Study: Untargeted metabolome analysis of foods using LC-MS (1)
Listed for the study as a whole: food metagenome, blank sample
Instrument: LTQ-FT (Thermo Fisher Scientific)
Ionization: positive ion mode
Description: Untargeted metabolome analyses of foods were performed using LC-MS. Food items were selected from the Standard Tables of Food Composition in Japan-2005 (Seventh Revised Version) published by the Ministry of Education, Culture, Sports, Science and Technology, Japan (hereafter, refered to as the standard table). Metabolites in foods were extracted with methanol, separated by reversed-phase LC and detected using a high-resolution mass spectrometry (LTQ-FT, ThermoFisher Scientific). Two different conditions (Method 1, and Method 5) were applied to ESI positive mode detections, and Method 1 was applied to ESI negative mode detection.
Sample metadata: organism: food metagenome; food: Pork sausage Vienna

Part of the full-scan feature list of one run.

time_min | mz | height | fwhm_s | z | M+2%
9.87 | 438.166 | 9.4e4 | 36 | 2 | -
10.09 | 227.113 | 4.1e5 | 34 | - | -
10.09 | 227.113 | 2.5e5 | 16 | - | -
10.16 | 875.324 | 1.9e5 | 30 | 1 | 14
10.30 | 713.271 | 2.8e5 | 30 | - | -
10.35 | 551.219 | 3.6e5 | 30 | 1 | 5
10.35 | 389.166 | 1.7e5 | 31 | 1 | -
10.35 | 777.325 | 1.2e5 | 24 | 1 | 11
10.38 | 227.114 | 5.5e5 | 28 | 1 | -
10.38 | 615.272 | 1.8e5 | 25 | 1 | -
10.38 | 485.344 | 1.2e5 | 37 | 1 | -
10.38 | 679.326 | 9.8e4 | 22 | 1 | -
10.41 | 453.220 | 1.2e6 | 25 | 1 | 2
10.49 | 475.202 | 5.7e5 | 15 | 1 | -
10.49 | 767.255 | 1.9e5 | 13 | 1 | -
10.49 | 643.210 | 9.8e4 | 13 | 2 | -
10.49 | 756.264 | 9.3e4 | 10 | - | -
10.51 | 723.291 | 1.1e5 | 18 | 1 | -
10.51 | 745.273 | 1.0e5 | 16 | 1 | -
10.55 | 497.184 | 3.1e5 | 26 | - | -
10.55 | 677.204 | 9.7e4 | 12 | 2 | -
10.57 | 519.166 | 6.2e5 | 29 | 1 | -
10.65 | 655.141 | 4.1e5 | 33 | 1 | -
10.65 | 271.078 | 1.4e5 | 16 | - | -
10.68 | 723.129 | 3.1e5 | 27 | - | -
10.68 | 791.117 | 2.2e5 | 28 | 1 | -
10.70 | 249.096 | 2.1e5 | 45 | 1 | -
10.70 | 927.092 | 1.2e5 | 22 | - | -
10.73 | 634.876 | 9.5e4 | 8 | - | -
10.76 | 587.154 | 4.2e5 | 40 | 1 | -
10.76 | 498.901 | 1.0e5 | 13 | - | -
10.79 | 475.040 | 2.7e5 | 30 | - | -
10.81 | 859.104 | 2.0e5 | 27 | 1 | -
10.81 | 1018.941 | 1.3e5 | 22 | - | -
10.81 | 294.939 | 1.0e5 | 16 | - | -
10.81 | 362.926 | 9.5e4 | 13 | - | -
10.81 | 577.021 | 9.2e4 | 18 | - | -
10.84 | 611.015 | 4.1e5 | 28 | 1 | -
10.84 | 543.027 | 4.0e5 | 28 | - | -
10.84 | 679.003 | 3.7e5 | 26 | 1 | -
10.84 | 746.990 | 2.6e5 | 26 | 1 | -
10.84 | 950.953 | 1.9e5 | 22 | 1 | -
10.84 | 995.079 | 9.6e4 | 19 | - | -
10.87 | 814.978 | 2.8e5 | 26 | 1 | -
10.87 | 407.052 | 2.4e5 | 31 | - | -
10.87 | 882.965 | 2.2e5 | 23 | 1 | -
10.87 | 339.065 | 2.0e5 | 21 | - | -
10.87 | 271.078 | 1.9e5 | 11 | 1 | -
10.87 | 770.850 | 9.6e4 | 21 | - | -
10.92 | 634.876 | 1.7e5 | 17 | - | -
10.94 | 430.914 | 1.3e5 | 20 | - | -
10.94 | 915.010 | 1.0e5 | 12 | - | -
10.96 | 621.077 | 1.4e5 | 10 | - | -
10.96 | 847.022 | 1.1e5 | 10 | - | -
10.99 | 339.065 | 2.0e5 | 14 | 1 | -
10.99 | 702.864 | 1.3e5 | 23 | - | -
10.99 | 294.939 | 1.2e5 | 13 | - | -
10.99 | 779.033 | 1.1e5 | 10 | - | -
10.99 | 553.090 | 1.1e5 | 10 | - | -
10.99 | 666.920 | 1.0e5 | 12 | - | -
10.99 | 711.047 | 1.0e5 | 7 | - | -
11.01 | 566.888 | 2.0e5 | 21 | - | -
11.01 | 498.901 | 1.4e5 | 17 | - | -
11.01 | 226.952 | 1.0e5 | 31 | - | -
11.04 | 1175.370 | 1.3e5 | 16 | 1 | -
11.06 | 527.012 | 1.2e5 | 7 | - | -
11.06 | 640.842 | 1.0e5 | 8 | - | -
11.09 | 429.115 | 1.2e5 | 5 | - | -
11.09 | 553.160 | 1.1e5 | 5 | - | -
11.09 | 736.940 | 1.0e5 | 10 | - | -
11.09 | 624.826 | 1.0e5 | 7 | - | -
11.12 | 556.838 | 1.5e5 | 13 | - | -
11.12 | 278.923 | 1.2e5 | 14 | - | -
11.12 | 720.924 | 9.9e4 | 13 | - | -
11.15 | 535.140 | 1.9e5 | 13 | - | -
11.15 | 767.255 | 1.7e5 | 13 | 1 | -
11.15 | 586.828 | 1.3e5 | 11 | - | -
11.15 | 510.995 | 1.2e5 | 11 | - | -
11.15 | 540.822 | 1.1e5 | 10 | - | -
11.15 | 698.779 | 1.0e5 | 11 | - | -
11.15 | 772.895 | 1.0e5 | 10 | - | -
11.15 | 840.884 | 1.0e5 | 10 | - | -
11.15 | 750.914 | 9.9e4 | 10 | - | -
11.15 | 676.798 | 9.7e4 | 10 | - | -
11.17 | 608.810 | 1.9e5 | 11 | - | -
11.17 | 660.781 | 1.7e5 | 10 | - | -
11.17 | 682.764 | 1.6e5 | 10 | - | -
11.17 | 630.954 | 1.6e5 | 11 | - | -
11.17 | 592.794 | 1.3e5 | 8 | - | -
11.17 | 398.882 | 1.2e5 | 10 | - | -
11.17 | 450.853 | 1.2e5 | 10 | - | -
11.17 | 502.825 | 1.1e5 | 6 | - | -
11.17 | 489.014 | 1.1e5 | 11 | - | -
11.20 | 249.096 | 2.7e5 | 8 | - | -
11.20 | 330.894 | 1.6e5 | 11 | - | -
11.20 | 518.840 | 1.4e5 | 8 | - | -
11.20 | 608.972 | 1.3e5 | 11 | - | -
11.20 | 734.735 | 1.2e5 | 8 | - | -
11.20 | 570.812 | 1.1e5 | 8 | - | -
11.20 | 262.907 | 1.1e5 | 11 | - | -
11.20 | 712.754 | 1.0e5 | 8 | - | -
11.23 | 971.223 | 1.1e5 | 9 | 1 | -
11.23 | 578.983 | 1.0e5 | 13 | - | -
11.28 | 851.265 | 5.8e5 | 11 | 1 | 10
11.28 | 587.154 | 2.6e5 | 11 | 1 | -
11.28 | 1013.318 | 1.8e5 | 21 | 1 | -
11.28 | 919.252 | 1.8e5 | 11 | 1 | -
11.28 | 987.239 | 1.1e5 | 9 | 1 | -
11.28 | 809.170 | 9.8e4 | 9 | - | -
11.28 | 520.169 | 9.6e4 | 11 | - | -
11.30 | 689.211 | 1.2e6 | 11 | 1 | 7
11.30 | 271.078 | 2.5e5 | 9 | - | -
11.30 | 339.065 | 1.7e5 | 6 | - | -
11.30 | 758.202 | 1.2e5 | 5 | - | -
11.30 | 893.173 | 1.1e5 | 8 | - | -
11.33 | 757.199 | 2.9e5 | 11 | 1 | -
11.33 | 825.186 | 1.8e5 | 9 | 1 | -
11.36 | 815.158 | 1.4e5 | 12 | 1 | 38
11.36 | 883.145 | 1.2e5 | 9 | - | -
11.38 | 747.170 | 1.8e5 | 13 | 1 | 31
11.41 | 805.128 | 1.1e5 | 11 | - | -
11.41 | 873.116 | 1.0e5 | 11 | - | -
11.49 | 653.104 | 1.3e5 | 12 | 1 | 31
11.54 | 595.146 | 2.3e5 | 15 | 1 | -
11.56 | 357.250 | 3.5e5 | 5 | - | -
11.56 | 643.076 | 1.8e5 | 10 | 1 | 59
11.56 | 611.120 | 1.0e5 | 5 | - | -
11.56 | 423.063 | 9.3e4 | 9 | - | -
11.58 | 585.117 | 4.3e5 | 13 | 1 | 34
11.58 | 373.245 | 3.6e5 | 6 | - | -
11.58 | 601.091 | 2.8e5 | 7 | 1 | 38
11.58 | 659.049 | 1.6e5 | 7 | - | -
11.58 | 241.130 | 1.1e5 | 9 | - | -
11.60 | 962.240 | 2.2e5 | 79 | - | -
11.60 | 964.821 | 2.2e5 | 80 | - | -
11.60 | 517.715 | 1.8e5 | 78 | - | -
11.60 | 967.415 | 1.6e5 | 81 | - | -
11.60 | 1120.606 | 1.5e5 | 89 | - | -
11.60 | 1124.107 | 1.3e5 | 84 | - | -
11.60 | 985.195 | 1.2e5 | 6 | - | -
11.60 | 280.092 | 1.2e5 | 9 | - | -
11.60 | 1089.288 | 1.2e5 | 7 | - | -
11.60 | 522.203 | 9.6e4 | 7 | - | -
11.60 | 562.070 | 9.4e4 | 75 | - | -
11.63 | 527.158 | 2.7e6 | 10 | 1 | 3
11.63 | 543.132 | 7.8e5 | 10 | 1 | 7
11.63 | 927.234 | 3.8e5 | 8 | 1 | 25
11.63 | 652.173 | 2.7e5 | 9 | 1 | -
11.63 | 674.155 | 1.9e5 | 7 | 1 | -
11.63 | 696.194 | 1.9e5 | 8 | - | -
11.63 | 512.102 | 1.8e5 | 8 | - | -
11.63 | 781.155 | 1.7e5 | 9 | - | -
11.63 | 943.207 | 1.7e5 | 8 | - | -
11.63 | 1016.272 | 1.6e5 | 6 | - | -
11.63 | 511.175 | 1.6e5 | 8 | - | -
11.63 | 651.245 | 1.4e5 | 8 | 1 | -
11.63 | 747.085 | 1.4e5 | 84 | - | -
11.63 | 563.832 | 1.4e5 | 82 | - | -
11.63 | 675.747 | 1.3e5 | 75 | - | -
11.63 | 784.261 | 1.3e5 | 8 | 1 | -
11.63 | 1193.380 | 1.2e5 | 15 | - | -
11.63 | 550.115 | 1.2e5 | 8 | - | -
11.63 | 519.210 | 1.1e5 | 65 | 1 | -
11.63 | 520.713 | 1.0e5 | 74 | - | -
11.63 | 846.067 | 9.6e4 | 81 | - | -
11.66 | 1031.329 | 9.4e5 | 12 | 1 | -
11.66 | 381.079 | 8.2e5 | 12 | 1 | 8
11.66 | 258.109 | 3.8e5 | 9 | 1 | -
11.66 | 885.249 | 3.5e5 | 11 | 1 | 10
11.66 | 765.181 | 2.9e5 | 9 | 1 | 36
11.66 | 490.120 | 2.8e5 | 9 | 1 | -
11.66 | 594.224 | 2.4e5 | 9 | 1 | -
11.66 | 534.141 | 2.1e5 | 8 | - | -
11.66 | 854.219 | 1.9e5 | 9 | - | -
11.66 | 1047.302 | 1.7e5 | 8 | 1 | -
11.66 | 673.218 | 1.5e5 | 82 | - | -
11.66 | 876.256 | 1.5e5 | 6 | 1 | -
11.66 | 258.108 | 1.3e5 | 8 | 1 | -
11.66 | 1038.311 | 1.2e5 | 8 | - | -
11.68 | 365.105 | 2.7e6 | 14 | 1 | 2
11.68 | 869.274 | 2.2e6 | 13 | 1 | 9
11.68 | 622.208 | 3.8e5 | 9 | 1 | -
11.68 | 994.291 | 3.5e5 | 15 | 1 | -
11.68 | 432.171 | 3.0e5 | 13 | - | -
11.68 | 777.243 | 1.5e5 | 6 | 1 | -
11.71 | 707.220 | 8.3e6 | 13 | 1 | 4
11.71 | 723.196 | 6.6e5 | 13 | 1 | 6
11.71 | 832.237 | 3.3e5 | 15 | 1 | -
11.71 | 1156.399 | 2.2e5 | 15 | 1 | 23
11.71 | 1119.363 | 1.2e5 | 11 | 1 | -
11.71 | 1211.392 | 1.0e5 | 19 | 1 | 30
11.71 | 148.060 | 1.0e5 | 17 | - | -
11.73 | 652.229 | 3.3e6 | 17 | 1 | 5
11.73 | 994.347 | 5.3e5 | 15 | 1 | 14
11.73 | 258.110 | 5.2e5 | 8 | 1 | -
11.73 | 615.191 | 5.2e5 | 11 | - | -
11.73 | 814.283 | 3.1e5 | 17 | 1 | 11
11.73 | 777.245 | 2.0e5 | 8 | 1 | -
11.76 | 957.308 | 2.3e5 | 14 | 1 | -
11.76 | 490.166 | 2.1e5 | 19 | 1 | -
11.76 | 652.209 | 1.9e5 | 17 | 1 | -
11.79 | 490.176 | 6.5e6 | 18 | 1 | 3
11.85 | 685.240 | 9.2e5 | 14 | 1 | 7
11.85 | 667.229 | 3.1e5 | 16 | 1 | -
11.85 | 847.294 | 2.0e5 | 21 | 1 | -
11.85 | 649.219 | 1.9e5 | 16 | 1 | -
11.89 | 441.100 | 1.4e5 | 12 | - | -
11.92 | 832.293 | 4.7e5 | 18 | 1 | 9
11.92 | 487.166 | 9.8e4 | 13 | 1 | -
11.95 | 783.216 | 5.1e5 | 11 | 1 | 7
11.95 | 456.182 | 2.6e5 | 11 | 1 | -
11.95 | 1174.408 | 1.6e5 | 15 | 1 | 21
11.95 | 325.113 | 1.3e5 | 12 | - | -
11.95 | 945.269 | 1.2e5 | 13 | 1 | -
11.95 | 360.150 | 1.1e5 | 11 | - | -
11.98 | 1049.338 | 4.3e5 | 11 | 1 | 13
12.01 | 816.309 | 1.4e5 | 9 | - | -
12.03 | 474.193 | 5.5e5 | 11 | 1 | -
12.03 | 496.174 | 3.2e5 | 20 | 1 | -
12.03 | 636.245 | 3.0e5 | 12 | 1 | -
12.03 | 838.290 | 2.9e5 | 9 | 1 | -
12.03 | 947.378 | 2.3e5 | 9 | - | -
12.03 | 245.136 | 9.5e4 | 11 | - | -
12.06 | 969.360 | 2.7e5 | 9 | 1 | -
12.06 | 1078.446 | 2.0e5 | 9 | 1 | -
12.06 | 1100.428 | 1.8e5 | 9 | 1 | -
12.09 | 263.146 | 1.4e6 | 7 | 1 | -
12.09 | 736.331 | 5.9e5 | 11 | 1 | -
12.09 | 998.470 | 4.0e5 | 11 | 1 | -
12.09 | 867.401 | 2.2e5 | 9 | - | -
12.09 | 627.244 | 2.0e5 | 16 | 1 | -
12.09 | 758.314 | 1.6e5 | 14 | 1 | -
12.09 | 754.329 | 1.3e5 | 9 | - | -
12.09 | 898.382 | 9.5e4 | 14 | 1 | -
12.12 | 525.285 | 2.0e6 | 11 | 1 | -
12.12 | 656.354 | 1.2e6 | 9 | 1 | -
12.12 | 787.423 | 6.2e5 | 9 | 1 | -
12.12 | 809.406 | 2.9e5 | 9 | 1 | -
12.12 | 1129.540 | 2.1e5 | 7 | 1 | -
12.12 | 889.382 | 2.0e5 | 12 | 1 | -
12.12 | 958.482 | 1.8e5 | 9 | 2 | -
12.12 | 1049.563 | 1.7e5 | 9 | 1 | -
12.12 | 547.266 | 1.7e5 | 11 | - | -
12.12 | 623.261 | 1.3e5 | 12 | - | -
12.12 | 1024.014 | 1.2e5 | 7 | 2 | -
12.12 | 969.473 | 1.1e5 | 9 | 2 | -
12.12 | 903.938 | 1.1e5 | 7 | - | -
12.12 | 827.413 | 1.1e5 | 7 | - | -
12.12 | 1180.630 | 1.0e5 | 7 | - | -
12.12 | 483.070 | 9.5e4 | 16 | - | -
12.15 | 562.950 | 2.4e5 | 19 | - | -
12.15 | 678.336 | 2.3e5 | 11 | 1 | -
12.15 | 1020.452 | 2.2e5 | 12 | 1 | -
12.15 | 843.093 | 2.2e5 | 21 | - | -
12.15 | 918.491 | 2.1e5 | 9 | 1 | -
12.15 | 614.737 | 2.0e5 | 19 | - | -
12.15 | 561.193 | 1.9e5 | 16 | - | -
12.15 | 750.201 | 1.8e5 | 16 | - | -
12.15 | 612.644 | 1.8e5 | 19 | - | -
12.15 | 959.673 | 1.8e5 | 19 | - | -
12.15 | 748.640 | 1.6e5 | 16 | - | -
12.15 | 560.319 | 1.4e5 | 19 | - | -
12.15 | 841.121 | 1.3e5 | 50 | - | -
12.15 | 416.197 | 1.3e5 | 11 | - | -
12.15 | 1122.354 | 1.2e5 | 19 | - | -
12.15 | 677.019 | 1.1e5 | 18 | - | -
12.15 | 1089.551 | 1.1e5 | 9 | - | -
12.15 | 674.480 | 1.1e5 | 19 | - | -
12.15 | 885.399 | 9.7e4 | 11 | - | -
12.15 | 560.756 | 9.7e4 | 19 | - | -
12.18 | 249.156 | 1.8e5 | 13 | - | -
12.18 | 1127.630 | 1.3e5 | 18 | - | -
12.27 | 619.205 | 1.1e5 | 18 | - | -
12.33 | 479.139 | 1.0e5 | 9 | 1 | -
12.36 | 712.169 | 2.2e5 | 14 | 1 | 6
12.39 | 348.070 | 8.2e5 | 12 | 1 | -
12.39 | 695.133 | 4.0e5 | 10 | 1 | 4
12.54 | 703.190 | 1.6e5 | 18 | 1 | 8
12.57 | 339.092 | 1.2e5 | 20 | 1 | -
12.57 | 699.159 | 1.1e5 | 15 | 1 | 9
12.60 | 361.074 | 1.9e5 | 18 | 1 | -
12.60 | 527.158 | 1.3e5 | 31 | 1 | -
12.69 | 364.065 | 9.5e4 | 10 | 1 | -
12.74 | 687.140 | 2.0e5 | 12 | 1 | -
12.74 | 713.153 | 1.8e5 | 21 | 1 | -
12.74 | 712.113 | 1.4e5 | 10 | 1 | -
12.77 | 371.036 | 1.5e5 | 23 | 1 | -
12.80 | 719.084 | 7.1e5 | 15 | 1 | 4
12.83 | 697.099 | 1.5e7 | 9 | 1 | 3
12.83 | 349.054 | 3.5e6 | 14 | 1 | 1
12.83 | 1045.150 | 1.3e6 | 12 | 1 | 10
12.83 | 1067.133 | 3.5e5 | 14 | 1 | 12
12.83 | 853.225 | 3.0e5 | 18 | 1 | -
12.83 | 1393.199 | 2.4e5 | 12 | 1 | 19
12.83 | 1415.182 | 1.1e5 | 10 | 1 | 27
12.83 | 735.058 | 1.1e5 | 17 | 1 | -
12.86 | 691.171 | 6.1e5 | 17 | 1 | 5
12.86 | 697.079 | 4.7e5 | 12 | 1 | 4
12.86 | 882.118 | 1.3e5 | 9 | 1 | -
12.86 | 1056.142 | 1.0e5 | 9 | 2 | -
12.89 | 1015.278 | 1.4e5 | 18 | - | -
12.89 | 640.150 | 1.2e5 | 14 | 1 | -
12.94 | 961.208 | 1.8e5 | 10 | 1 | 8
12.97 | 613.159 | 6.1e5 | 11 | 1 | 7
12.97 | 307.083 | 1.3e5 | 13 | 2 | -
13.14 | 689.211 | 9.9e4 | 23 | 1 | 9
13.23 | 460.202 | 1.5e5 | 13 | 1 | -
13.23 | 784.307 | 1.3e5 | 13 | 1 | 8
13.26 | 622.254 | 2.1e5 | 13 | 1 | -
13.37 | 308.091 | 8.0e5 | 6 | - | -
13.37 | 453.122 | 1.0e5 | 4 | - | -
13.40 | 431.140 | 1.6e6 | 12 | 1 | -
13.40 | 738.224 | 8.4e5 | 6 | 1 | -
13.40 | 204.123 | 6.4e5 | 6 | 1 | -
13.40 | 593.193 | 6.0e5 | 10 | 1 | -
13.40 | 204.122 | 4.3e5 | 7 | 1 | -
13.40 | 1023.326 | 2.1e5 | 6 | 1 | -
13.42 | 861.274 | 1.3e6 | 7 | 1 | 11
13.42 | 576.171 | 9.0e5 | 6 | 1 | -
13.42 | 567.179 | 6.3e5 | 9 | 1 | -
13.42 | 229.154 | 6.3e5 | 7 | 1 | -
13.42 | 229.153 | 3.9e5 | 6 | 1 | -
13.42 | 612.214 | 3.5e5 | 9 | 1 | -
13.42 | 269.087 | 2.9e5 | 14 | 1 | -
13.42 | 964.822 | 2.7e5 | 10 | - | -
13.42 | 962.239 | 2.6e5 | 10 | - | -
13.42 | 562.950 | 2.5e5 | 10 | - | -
13.42 | 843.093 | 2.2e5 | 10 | - | -
13.42 | 959.671 | 2.2e5 | 10 | - | -
13.42 | 614.738 | 2.1e5 | 10 | - | -
13.42 | 245.150 | 2.1e5 | 6 | - | -
13.42 | 1129.355 | 2.0e5 | 7 | 1 | -
13.42 | 517.714 | 2.0e5 | 10 | - | -
13.42 | 673.217 | 1.9e5 | 10 | - | -
13.42 | 561.193 | 1.9e5 | 10 | - | -
13.42 | 699.198 | 1.9e5 | 7 | 1 | -
13.42 | 750.202 | 1.8e5 | 10 | - | -
13.42 | 967.418 | 1.7e5 | 10 | - | -
13.42 | 747.084 | 1.7e5 | 10 | - | -
13.42 | 1124.107 | 1.7e5 | 10 | - | -
13.42 | 1120.603 | 1.6e5 | 10 | - | -
13.42 | 1006.305 | 1.6e5 | 6 | - | -
13.42 | 560.318 | 1.5e5 | 10 | - | -
13.42 | 612.643 | 1.5e5 | 10 | - | -
13.42 | 748.639 | 1.5e5 | 10 | - | -
13.42 | 563.833 | 1.5e5 | 10 | - | -
13.42 | 675.748 | 1.5e5 | 10 | - | -
13.42 | 1127.633 | 1.4e5 | 10 | - | -
13.42 | 677.020 | 1.4e5 | 10 | - | -
13.42 | 262.128 | 1.4e5 | 7 | - | -
13.42 | 714.232 | 1.4e5 | 7 | - | -
13.42 | 822.246 | 1.3e5 | 6 | 1 | -
13.42 | 1122.352 | 1.3e5 | 10 | - | -
13.42 | 519.210 | 1.1e5 | 9 | 2 | -
13.42 | 562.070 | 1.1e5 | 9 | - | -
13.42 | 1125.868 | 1.1e5 | 10 | - | -
13.42 | 444.129 | 1.1e5 | 6 | - | -
13.42 | 674.480 | 1.0e5 | 10 | - | -
13.42 | 839.157 | 9.8e4 | 10 | - | -
13.42 | 846.069 | 9.8e4 | 10 | - | -
13.42 | 966.118 | 9.7e4 | 9 | - | -
13.42 | 615.791 | 9.6e4 | 10 | - | -
13.42 | 245.148 | 9.6e4 | 6 | - | -
13.42 | 560.755 | 9.4e4 | 10 | - | -
13.44 | 537.168 | 4.0e6 | 6 | 1 | 2
13.44 | 699.221 | 3.3e6 | 7 | 1 | 5
13.44 | 405.126 | 1.2e6 | 9 | 1 | -
13.44 | 269.088 | 8.9e5 | 9 | 1 | -
13.44 | 450.162 | 7.2e5 | 7 | 1 | -
13.44 | 318.119 | 5.3e5 | 6 | - | -
13.44 | 552.179 | 2.3e5 | 7 | - | -
13.44 | 967.303 | 2.2e5 | 6 | - | -
13.44 | 660.192 | 1.7e5 | 7 | - | -
13.44 | 1073.330 | 1.2e5 | 5 | - | -
13.44 | 721.204 | 1.2e5 | 14 | 1 | -
13.44 | 520.714 | 1.2e5 | 10 | - | -
13.44 | 605.160 | 1.2e5 | 7 | 1 | -
13.44 | 841.120 | 1.1e5 | 10 | - | -
13.44 | 1353.993 | 9.5e4 | 9 | - | -
13.47 | 310.176 | 2.6e5 | 10 | - | -
13.47 | 559.150 | 1.4e5 | 12 | 1 | -
13.47 | 392.112 | 1.3e5 | 9 | - | -
13.47 | 241.155 | 1.0e5 | 9 | - | -
13.49 | 666.131 | 1.2e5 | 9 | 1 | -
14.34 | 474.218 | 1.1e5 | 22 | 1 | -
14.41 | 798.323 | 1.3e5 | 24 | 1 | 12
14.41 | 636.270 | 1.3e5 | 20 | 1 | 6
14.60 | 689.210 | 2.4e5 | 58 | 1 | 6
14.73 | 365.105 | 1.1e5 | 130 | - | -
14.93 | 851.263 | 1.4e5 | 46 | 1 | -
14.97 | 829.281 | 1.3e5 | 46 | - | -
14.97 | 527.158 | 1.2e5 | 130 | - | -
15.76 | 991.334 | 1.1e5 | 63 | 1 | 15
18.25 | 348.070 | 1.1e5 | 19 | 1 | -
18.78 | 349.054 | 9.4e5 | 7 | 1 | -
18.78 | 697.100 | 5.0e5 | 7 | 1 | 5
18.78 | 691.170 | 2.2e5 | 7 | 1 | 5
18.78 | 853.224 | 1.1e5 | 7 | 1 | -
18.81 | 308.091 | 3.6e5 | 6 | - | -
18.81 | 656.137 | 1.2e5 | 6 | - | -
